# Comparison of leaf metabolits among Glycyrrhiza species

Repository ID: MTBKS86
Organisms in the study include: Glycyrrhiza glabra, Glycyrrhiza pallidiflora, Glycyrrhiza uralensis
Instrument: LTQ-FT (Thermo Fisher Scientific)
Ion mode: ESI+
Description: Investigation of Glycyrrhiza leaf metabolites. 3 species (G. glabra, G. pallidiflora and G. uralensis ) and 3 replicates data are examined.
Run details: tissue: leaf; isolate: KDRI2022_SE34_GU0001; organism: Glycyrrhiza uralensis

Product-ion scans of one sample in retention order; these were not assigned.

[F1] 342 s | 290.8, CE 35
strong (>30%): 206.9
weak (<5%): 122.9

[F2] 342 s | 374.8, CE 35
strong (>30%): 290.7
weak (<5%): 207.0

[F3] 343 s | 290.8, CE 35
strong (>30%): 206.8
weak (<5%): 122.9

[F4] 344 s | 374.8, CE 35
strong (>30%): 290.7
weak (<5%): 207.0

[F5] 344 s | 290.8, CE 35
strong (>30%): 206.8
weak (<5%): 122.9

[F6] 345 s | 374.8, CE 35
strong (>30%): 290.7
weak (<5%): 206.9 212.9 328.8 338.9

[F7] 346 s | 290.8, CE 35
strong (>30%): 206.8
weak (<5%): 123.0

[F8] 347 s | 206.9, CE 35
strong (>30%): 122.9

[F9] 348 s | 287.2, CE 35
strong (>30%): 209.1 211.1 212.9 251.1
medium (5-30%): 257.0 268.9
weak (<5%): 114.8 117.0 189.0 206.9 219.1 225.0 242.9 249.1

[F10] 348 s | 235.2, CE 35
strong (>30%): 86.1

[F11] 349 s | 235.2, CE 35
strong (>30%): 86.1

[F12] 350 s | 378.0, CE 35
strong (>30%): 310.0

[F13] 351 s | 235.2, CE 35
strong (>30%): 86.1

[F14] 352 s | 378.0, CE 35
strong (>30%): 309.9

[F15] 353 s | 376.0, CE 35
strong (>30%): 308.0

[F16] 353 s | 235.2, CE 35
strong (>30%): 86.1

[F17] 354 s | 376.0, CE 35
strong (>30%): 308.0

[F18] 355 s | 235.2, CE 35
strong (>30%): 86.1
weak (<5%): 179.2

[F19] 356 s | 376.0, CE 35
strong (>30%): 308.0

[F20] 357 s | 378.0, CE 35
strong (>30%): 310.0

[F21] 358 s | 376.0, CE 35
strong (>30%): 308.0

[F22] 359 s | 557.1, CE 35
strong (>30%): 363.2 539.2
medium (5-30%): 497.1
weak (<5%): 347.2 381.2 395.2

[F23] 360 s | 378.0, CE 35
strong (>30%): 310.0

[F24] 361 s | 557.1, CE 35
strong (>30%): 363.1 539.1
medium (5-30%): 347.2
weak (<5%): 395.1 497.2

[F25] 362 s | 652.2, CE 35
strong (>30%): 324.9 449.1 456.2 634.1
medium (5-30%): 338.5 339.2 342.5 455.1 471.8 486.8 504.8 518.9 554.1 591.6

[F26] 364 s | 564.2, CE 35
strong (>30%): 255.0
medium (5-30%): 416.3 417.0
weak (<5%): 163.0 208.1 237.2 324.9 472.1

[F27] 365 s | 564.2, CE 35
strong (>30%): 255.0 416.8
weak (<5%): 163.1 237.1 325.0

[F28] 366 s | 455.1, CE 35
strong (>30%): 293.1
medium (5-30%): 195.2 225.5 259.0 263.3 325.0 342.4 357.0 373.7 379.1 381.2 389.0 436.9
weak (<5%): 400.5

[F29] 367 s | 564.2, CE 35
strong (>30%): 255.0 416.8
weak (<5%): 163.0 324.9

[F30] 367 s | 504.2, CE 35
strong (>30%): 148.1
weak (<5%): 195.2 342.1 486.2

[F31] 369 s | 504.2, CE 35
strong (>30%): 148.0
medium (5-30%): 399.2
weak (<5%): 310.0 326.2 333.3 355.1 369.2 384.1 486.2 487.2

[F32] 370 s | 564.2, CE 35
strong (>30%): 255.0 416.8
medium (5-30%): 385.0
weak (<5%): 222.1 237.2 353.1 386.2 393.1 417.5 443.7 467.1 482.7 542.7 545.5

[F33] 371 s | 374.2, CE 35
strong (>30%): 195.1 356.9
medium (5-30%): 319.1 321.0 356.3
weak (<5%): 145.0 163.0 177.0 180.0 212.1 290.7 320.2 338.5 339.2

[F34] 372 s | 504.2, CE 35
strong (>30%): 148.1 333.1
medium (5-30%): 250.0 325.0 326.0 338.7 342.1 354.3 368.9 383.6 406.2 413.3 438.7 486.0

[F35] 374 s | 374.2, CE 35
strong (>30%): 195.1 356.8
medium (5-30%): 319.2 338.8 356.0
weak (<5%): 109.1 176.9 242.1 283.8 290.6 320.2 321.0 359.3 364.5

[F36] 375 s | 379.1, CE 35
strong (>30%): 217.1 311.1
medium (5-30%): 185.1 281.5 288.5 289.2 310.0 361.2
weak (<5%): 233.1 274.0 282.2 296.0 323.3

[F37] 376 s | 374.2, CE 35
strong (>30%): 195.0 319.2 356.3 357.0
medium (5-30%): 275.3 284.3 293.2 321.0 329.3 338.5 339.2
weak (<5%): 303.0 318.6 359.3

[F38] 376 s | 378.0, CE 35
strong (>30%): 309.9
weak (<5%): 281.2 288.1

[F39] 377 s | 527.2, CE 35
strong (>30%): 365.1
weak (<5%): 347.1

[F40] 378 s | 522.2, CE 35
strong (>30%): 371.2 434.2 450.4 459.3 473.2 504.0 504.7
medium (5-30%): 177.1 296.1 327.9 342.4 391.1 476.2 486.2

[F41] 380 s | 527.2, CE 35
strong (>30%): 365.1
weak (<5%): 347.2

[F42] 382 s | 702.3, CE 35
strong (>30%): 347.5 379.1 380.3 541.2 634.1
medium (5-30%): 509.1 540.3 685.3

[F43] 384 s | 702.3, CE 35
strong (>30%): 275.1 378.6 379.4 541.3 556.1
medium (5-30%): 347.3 560.5 665.6

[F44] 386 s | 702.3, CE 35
strong (>30%): 227.0 346.7 421.8 541.4 613.2
medium (5-30%): 239.9 379.5 420.4 540.3 542.1 614.5 684.5

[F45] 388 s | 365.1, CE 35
strong (>30%): 185.0 203.1

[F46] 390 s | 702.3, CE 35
strong (>30%): 380.2 437.5 478.2 541.2 596.5 640.5
medium (5-30%): 276.2 305.7 619.8

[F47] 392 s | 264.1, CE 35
strong (>30%): 246.0
medium (5-30%): 200.1 228.0
weak (<5%): 174.1 218.1

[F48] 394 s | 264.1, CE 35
strong (>30%): 246.0
medium (5-30%): 200.1 228.1
weak (<5%): 174.1 218.1

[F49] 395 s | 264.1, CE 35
strong (>30%): 246.0
medium (5-30%): 200.2 228.0
weak (<5%): 174.1 218.1

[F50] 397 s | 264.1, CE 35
strong (>30%): 246.0
medium (5-30%): 200.1 228.1
weak (<5%): 174.1 218.1 254.6

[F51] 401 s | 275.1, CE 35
strong (>30%): 138.1 152.1
medium (5-30%): 94.1 231.1
weak (<5%): 187.2

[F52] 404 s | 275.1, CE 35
strong (>30%): 138.1 152.1
medium (5-30%): 94.1 231.1
weak (<5%): 187.2

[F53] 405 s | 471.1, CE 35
strong (>30%): 247.0
medium (5-30%): 229.0
weak (<5%): 452.9

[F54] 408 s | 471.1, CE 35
strong (>30%): 247.0
medium (5-30%): 229.1 453.0
weak (<5%): 245.1 378.9 397.0 435.1

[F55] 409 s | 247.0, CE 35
strong (>30%): 229.0
weak (<5%): 167.1 169.1

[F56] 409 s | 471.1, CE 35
strong (>30%): 247.0
medium (5-30%): 245.2 453.1
weak (<5%): 229.1 358.2 378.9 397.0 435.1

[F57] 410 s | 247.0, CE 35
strong (>30%): 229.0
weak (<5%): 167.1

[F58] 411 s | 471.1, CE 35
strong (>30%): 245.1 247.1
medium (5-30%): 358.2 435.1 453.0
weak (<5%): 227.2 229.1 378.9 396.9 439.1

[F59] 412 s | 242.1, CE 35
strong (>30%): 206.9 224.0 224.9
medium (5-30%): 189.1

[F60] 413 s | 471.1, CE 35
strong (>30%): 245.1 247.1
medium (5-30%): 358.1
weak (<5%): 227.1 229.0 376.2 435.1 453.0

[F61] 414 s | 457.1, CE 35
strong (>30%): 421.2 439.0
medium (5-30%): 325.6 364.9 382.9
weak (<5%): 233.2 247.0 249.1 309.1 321.2 328.1 337.0 345.0 351.8

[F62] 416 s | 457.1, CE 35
strong (>30%): 421.1 439.0
medium (5-30%): 233.0 325.5 351.9 365.0 383.0 407.1 440.1 447.6
weak (<5%): 263.1 321.0 357.8 397.0

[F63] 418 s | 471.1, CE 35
strong (>30%): 245.2 247.1
medium (5-30%): 358.3 452.9
weak (<5%): 229.1 310.2 330.2 376.1 381.2 435.1

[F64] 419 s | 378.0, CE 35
strong (>30%): 310.0

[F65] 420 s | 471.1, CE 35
strong (>30%): 245.2 247.1
medium (5-30%): 453.0
weak (<5%): 229.0 330.2 351.2 358.3 376.2 381.2

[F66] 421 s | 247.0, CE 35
strong (>30%): 229.0
weak (<5%): 167.0 169.1

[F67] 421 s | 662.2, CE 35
strong (>30%): 287.1 305.1 478.9
medium (5-30%): 259.0 269.1 322.4 323.1 332.9 414.9 433.0 450.8 608.0 608.7 626.6

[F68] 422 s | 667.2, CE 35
strong (>30%): 363.1
medium (5-30%): 327.2 345.2 551.2 649.2
weak (<5%): 309.2 491.2 503.2 631.2

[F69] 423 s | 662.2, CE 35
strong (>30%): 287.0 305.1 478.9
medium (5-30%): 259.0 269.1 303.0 322.4 323.0 333.1 415.0 450.9 590.9 608.7 626.3

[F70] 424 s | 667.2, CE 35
strong (>30%): 363.2
medium (5-30%): 327.1 345.1 551.1 649.1
weak (<5%): 309.1 491.2 503.1 631.2

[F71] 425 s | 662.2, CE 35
strong (>30%): 259.1 287.0 305.1 478.8
medium (5-30%): 269.3 303.0 322.4 323.1 396.9 450.9 500.3 608.3 626.3 626.9

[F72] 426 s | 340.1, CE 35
strong (>30%): 175.0 189.0 322.1
medium (5-30%): 157.1 171.1 287.2 304.7
weak (<5%): 269.2 286.5 303.5 308.0

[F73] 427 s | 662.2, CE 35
strong (>30%): 287.2 304.9 322.9 478.9 500.2 530.2 600.1
medium (5-30%): 238.1 414.8 442.7 490.9 546.4 588.1 644.7

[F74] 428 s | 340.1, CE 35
strong (>30%): 175.0 189.0 322.1
medium (5-30%): 157.1 171.1 287.1 304.3 304.9 308.0
weak (<5%): 144.2 243.0 269.0 322.9 331.1

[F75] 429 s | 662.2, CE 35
strong (>30%): 287.0 305.2 322.6 479.0 644.1
medium (5-30%): 259.0 415.1 450.9 461.0 500.2 596.6 608.6 626.1 626.9

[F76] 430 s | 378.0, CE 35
strong (>30%): 310.0

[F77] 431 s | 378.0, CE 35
strong (>30%): 310.0

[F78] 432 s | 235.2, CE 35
strong (>30%): 86.1

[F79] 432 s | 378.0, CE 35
strong (>30%): 310.0

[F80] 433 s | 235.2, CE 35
strong (>30%): 86.1

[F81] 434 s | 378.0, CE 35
strong (>30%): 310.0

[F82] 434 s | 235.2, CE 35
strong (>30%): 86.1

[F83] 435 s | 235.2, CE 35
strong (>30%): 86.1

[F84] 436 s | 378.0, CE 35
strong (>30%): 310.0

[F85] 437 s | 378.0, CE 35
strong (>30%): 310.0

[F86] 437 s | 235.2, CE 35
strong (>30%): 86.1

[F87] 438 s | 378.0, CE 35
strong (>30%): 310.0

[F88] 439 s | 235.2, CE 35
strong (>30%): 86.1

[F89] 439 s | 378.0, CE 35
strong (>30%): 310.0

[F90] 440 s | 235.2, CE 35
strong (>30%): 86.1

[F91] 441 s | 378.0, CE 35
strong (>30%): 310.0
